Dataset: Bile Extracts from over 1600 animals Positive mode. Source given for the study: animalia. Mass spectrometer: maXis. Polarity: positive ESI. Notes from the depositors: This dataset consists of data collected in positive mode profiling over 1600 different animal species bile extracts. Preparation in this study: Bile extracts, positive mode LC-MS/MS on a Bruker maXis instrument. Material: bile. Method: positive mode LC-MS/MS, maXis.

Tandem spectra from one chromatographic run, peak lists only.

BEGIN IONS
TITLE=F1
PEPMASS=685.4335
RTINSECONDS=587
226.9523 1
685.4332 100
END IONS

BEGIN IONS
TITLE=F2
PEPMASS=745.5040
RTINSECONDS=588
116.8833 5
135.0020 8
158.0269 4
183.1675 5
184.0761 8
200.8821 5
200.9535 100
201.9573 6
218.9197 7
226.9489 17
239.9642 4
268.9240 5
270.9744 29
336.8677 7
336.9204 37
338.9469 5
404.8886 7
495.2660 4
676.6129 6
685.3905 5
685.4396 19
687.4556 7
END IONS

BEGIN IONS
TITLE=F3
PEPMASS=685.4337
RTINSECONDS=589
685.4337 100
END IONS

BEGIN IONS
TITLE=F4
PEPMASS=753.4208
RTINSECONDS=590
200.9481 4
216.9241 6
226.9517 8
362.9297 3
495.2408 2
552.2939 2
607.3459 4
607.3969 4
608.3876 2
615.4960 14
616.5090 6
663.4595 4
664.4468 2
685.2761 5
685.4327 100
686.3286 5
686.4382 46
687.3519 3
687.4454 11
688.4499 3
751.5404 2
END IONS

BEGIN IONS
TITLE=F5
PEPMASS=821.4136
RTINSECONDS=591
153.1537 5
158.9363 8
158.9635 17
174.9503 7
200.9281 5
200.9582 4
216.9204 10
218.9225 6
226.9535 34
227.9344 6
336.9237 6
352.8921 6
430.9187 5
542.2571 9
563.4760 5
616.4871 7
685.2780 5
685.4341 100
686.3776 14
686.4321 50
687.3894 5
687.4384 9
END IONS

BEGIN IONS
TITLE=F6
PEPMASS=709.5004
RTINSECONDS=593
158.9605 6
200.9534 20
216.9228 7
226.9547 16
232.9162 4
336.9193 9
439.2101 8
495.2734 14
496.2715 12
551.3141 14
552.3223 11
607.3063 5
607.3895 20
608.3870 7
641.3017 5
641.5085 100
642.4217 7
642.5153 44
643.4901 11
644.5275 5
663.4438 10
664.4525 10
END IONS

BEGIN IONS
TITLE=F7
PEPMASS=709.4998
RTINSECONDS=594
200.9538 27
216.9258 3
226.9510 7
336.9225 8
439.2053 7
495.2651 18
496.2671 5
551.2322 3
551.3235 19
552.3165 7
607.3861 19
608.3582 4
608.4045 4
641.2599 4
641.3934 7
641.5090 100
642.5110 47
643.4004 3
643.5076 11
663.3415 3
663.4569 10
664.4360 5
END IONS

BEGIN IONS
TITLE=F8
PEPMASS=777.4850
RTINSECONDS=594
114.0657 6
115.0880 6
158.9649 15
184.0828 6
200.9519 43
226.9502 18
262.0397 5
298.9059 5
303.2322 5
336.9355 14
446.8848 5
641.3524 6
641.5118 100
642.3498 5
642.5176 39
643.4710 13
643.5297 9
644.5051 7
END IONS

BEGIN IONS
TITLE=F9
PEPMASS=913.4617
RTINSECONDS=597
158.9641 38
163.9912 3
174.9918 3
175.8661 2
200.9542 15
226.9484 100
227.9583 5
241.9623 2
242.9445 3
274.8900 2
294.9350 5
310.9265 3
336.9290 5
352.8870 5
404.8940 2
404.9187 3
420.8527 3
615.4696 4
641.4766 3
641.5143 7
848.6514 3
849.6522 3
END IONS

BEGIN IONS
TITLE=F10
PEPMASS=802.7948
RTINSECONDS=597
109.1064 5
120.9930 6
135.0037 5
158.9640 11
200.9517 22
206.0273 5
226.9509 100
268.9434 6
269.9951 5
270.9890 7
294.9298 8
336.9268 9
362.9191 13
394.8562 8
394.8863 6
396.9099 6
430.8806 6
430.9114 7
472.9078 7
542.3928 5
640.6306 7
668.4172 5
END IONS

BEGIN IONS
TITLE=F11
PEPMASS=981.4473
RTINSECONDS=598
158.9612 41
164.9321 3
200.9538 19
216.9197 5
218.9140 3
226.9509 100
228.9602 5
270.9737 3
294.9331 7
336.9200 7
362.9236 4
378.8775 4
420.8914 3
472.9103 3
488.8168 3
513.4207 3
572.8544 3
641.4976 6
711.5484 3
848.6603 4
849.6508 3
END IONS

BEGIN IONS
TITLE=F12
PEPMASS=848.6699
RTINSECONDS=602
145.0244 6
158.9649 30
200.9420 14
216.9251 15
226.8887 6
226.9528 35
270.9761 7
294.8850 6
302.9786 7
336.9221 14
362.9258 6
373.2097 6
379.9044 6
389.0049 6
404.9144 7
420.8912 6
430.9240 18
498.8980 6
608.8042 6
645.0823 6
715.0647 6
848.6606 100
END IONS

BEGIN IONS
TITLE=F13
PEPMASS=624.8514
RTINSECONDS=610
158.9613 14
176.0675 4
200.9283 4
200.9519 6
216.9211 25
218.9230 14
226.9483 23
250.8989 3
351.9534 3
353.9193 4
413.9758 6
457.9868 4
475.9843 5
477.9474 4
477.9825 8
478.0154 8
539.9837 9
540.0120 18
558.0190 5
622.0259 100
622.9694 6
623.0416 25
END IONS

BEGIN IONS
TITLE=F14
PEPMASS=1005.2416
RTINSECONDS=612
158.9637 23
200.9466 8
226.9482 99
227.9503 6
268.9280 6
270.9713 7
294.9359 13
362.9247 15
430.8693 7
430.9115 22
431.9242 6
448.0188 6
462.8712 7
488.8795 6
498.8854 6
566.8759 6
634.8535 6
667.5292 6
1002.9570 6
1003.0507 6
1003.2431 100
1005.2529 100
END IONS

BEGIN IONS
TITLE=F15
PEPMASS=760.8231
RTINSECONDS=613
114.0692 4
120.9659 4
158.9667 26
200.9481 8
216.9206 33
218.9126 7
226.9501 100
227.9477 4
270.9716 5
286.9626 5
294.9348 6
329.0432 4
336.9220 9
352.8950 19
354.8655 8
354.9016 10
404.9135 9
420.8769 8
515.9004 4
560.2753 4
692.5036 4
693.5024 6
END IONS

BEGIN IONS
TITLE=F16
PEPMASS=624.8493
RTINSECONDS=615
158.9657 15
200.9553 11
204.9792 4
216.9201 18
217.9421 4
218.8778 6
218.9188 8
226.9496 38
311.2936 7
415.9176 4
415.9641 6
455.9731 5
475.9977 5
477.9608 5
477.9985 7
540.0107 12
540.9702 4
557.9863 6
559.0179 5
621.9360 6
622.0292 100
623.0322 22
END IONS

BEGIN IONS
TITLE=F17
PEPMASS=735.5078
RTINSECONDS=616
134.9933 9
158.9610 29
159.9726 5
200.9460 5
216.9245 5
226.9484 100
227.9280 6
270.9755 14
294.9364 8
299.9799 8
326.9001 8
327.2130 6
362.9143 9
405.9351 7
433.1996 5
667.2847 5
667.5191 30
668.5253 15
669.5370 11
670.5131 5
673.4823 9
732.6008 5
END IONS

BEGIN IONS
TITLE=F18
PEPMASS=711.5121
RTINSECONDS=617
158.9677 6
174.9518 3
176.0619 5
200.9504 10
226.9290 3
226.9565 4
270.9843 4
312.2901 3
317.2856 3
327.2311 4
329.2369 3
339.0908 3
378.9202 5
437.1862 3
641.5162 3
643.3879 6
643.4359 9
643.5284 100
644.5273 36
645.4636 3
645.5286 15
709.5247 6
END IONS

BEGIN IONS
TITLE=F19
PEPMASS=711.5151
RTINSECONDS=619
135.0004 5
158.9658 3
200.9500 11
217.0019 3
226.9126 5
226.9564 10
232.9012 3
242.9091 3
301.2122 4
327.2267 5
328.2204 3
336.9281 4
437.1980 3
528.8085 3
551.3522 3
641.5118 5
643.3876 4
643.5247 100
644.4291 5
644.5266 46
645.5235 13
646.5433 3
END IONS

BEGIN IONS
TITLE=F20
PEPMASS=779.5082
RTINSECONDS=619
135.0058 6
158.9602 19
162.0471 5
175.0343 6
175.9539 6
200.9256 6
200.9519 36
216.9190 12
226.9060 8
226.9525 41
270.9669 9
336.9315 14
430.8917 6
515.9032 6
643.3718 5
643.5237 100
644.4353 8
644.5279 56
645.5075 7
645.5479 8
END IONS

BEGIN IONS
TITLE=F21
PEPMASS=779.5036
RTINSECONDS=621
135.0105 6
158.9658 12
174.9535 7
181.0822 6
200.9528 22
216.9146 8
226.9479 23
240.9903 6
243.9468 6
265.1468 5
294.9249 6
306.2334 7
312.0714 6
336.9215 13
343.8596 6
399.9044 6
643.4374 24
643.5248 100
643.9974 6
644.4422 8
644.5297 51
645.5230 16
END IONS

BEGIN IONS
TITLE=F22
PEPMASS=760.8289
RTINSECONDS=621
134.9893 4
148.0361 7
158.9655 31
183.1011 5
200.9518 17
216.9223 24
218.7939 4
218.9196 11
226.8868 6
226.9514 100
291.0055 4
336.9291 9
352.8959 14
354.8793 6
362.9242 12
363.3031 5
378.8977 6
420.9044 8
420.9857 4
446.9055 4
693.5634 4
705.5072 5
END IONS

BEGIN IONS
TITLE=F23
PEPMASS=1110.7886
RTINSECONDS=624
158.9623 13
216.9178 19
218.9193 12
226.9528 100
227.9564 7
270.9706 6
270.9894 7
294.9387 24
315.0107 8
352.8939 20
354.8756 11
362.9222 26
420.8787 9
430.9073 54
432.9337 7
434.9268 9
462.8973 8
498.8846 30
566.8896 25
634.8924 13
702.8533 10
838.7763 7
END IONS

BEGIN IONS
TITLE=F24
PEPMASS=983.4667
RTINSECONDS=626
158.9626 20
200.9518 7
216.9153 3
226.8790 4
226.9487 100
294.9397 17
298.9492 3
311.9124 3
336.9234 8
362.9234 8
380.9591 4
404.9173 5
467.9833 3
472.8710 4
498.8831 4
505.8392 4
643.4741 4
643.5351 7
644.5190 5
END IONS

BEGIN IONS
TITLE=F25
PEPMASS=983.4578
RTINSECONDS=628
158.9312 5
158.9642 22
176.0668 6
200.9531 16
216.9224 7
218.9222 4
226.9016 5
226.9489 100
227.9457 5
270.9732 4
294.9164 10
294.9387 8
336.9311 11
352.8850 3
362.9326 7
374.8793 3
437.8826 4
442.8857 4
488.8727 4
489.8624 4
605.3791 3
643.5195 6
END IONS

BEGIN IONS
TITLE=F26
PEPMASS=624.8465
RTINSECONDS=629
135.0016 5
158.9618 17
200.9519 13
203.9016 3
216.9238 25
217.0512 5
218.9123 8
226.9519 31
270.0046 4
274.9370 4
290.9313 3
393.9657 6
413.9749 4
455.9057 3
477.9928 7
478.9969 3
539.9988 21
557.9776 4
621.8723 4
621.9244 8
622.0272 100
623.0226 23
END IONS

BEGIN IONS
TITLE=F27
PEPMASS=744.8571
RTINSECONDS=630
133.9790 3
134.9735 4
135.0018 6
158.9677 4
163.1652 3
200.9520 100
226.9524 14
268.9418 4
270.9647 14
336.9250 37
338.9986 4
343.0032 3
402.9789 4
404.9142 12
472.9050 7
498.9140 3
678.5888 4
740.6238 4
END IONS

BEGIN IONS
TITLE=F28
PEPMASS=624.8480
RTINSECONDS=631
158.9242 4
158.9646 20
200.9481 9
216.9183 23
218.9143 9
226.9086 5
226.9498 32
331.9506 4
340.3467 6
354.8925 5
415.9703 5
455.9578 4
456.0135 4
475.9916 7
477.9622 9
478.0202 7
539.9982 21
558.0295 13
621.8776 5
622.0300 100
622.9683 5
623.0331 26
END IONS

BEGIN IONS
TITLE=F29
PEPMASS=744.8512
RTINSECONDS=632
134.9963 8
158.9263 4
158.9593 7
200.9501 100
201.9392 4
226.9522 25
244.9773 4
265.9736 4
266.9395 4
270.0022 5
270.9717 16
306.9379 5
308.0284 3
336.9281 26
362.9302 6
374.2305 4
404.9214 13
472.9113 4
678.5979 4
741.6199 5
END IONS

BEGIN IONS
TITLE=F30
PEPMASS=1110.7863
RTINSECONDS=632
134.9989 6
216.9186 22
226.9102 8
226.9483 100
284.9203 8
294.9096 6
294.9363 15
336.9392 8
352.9015 9
362.9210 54
363.9136 13
430.9140 73
472.8908 6
498.9046 28
501.9931 6
514.9055 6
566.8941 29
634.7842 7
634.8755 20
702.8699 10
770.8276 8
838.8104 7
END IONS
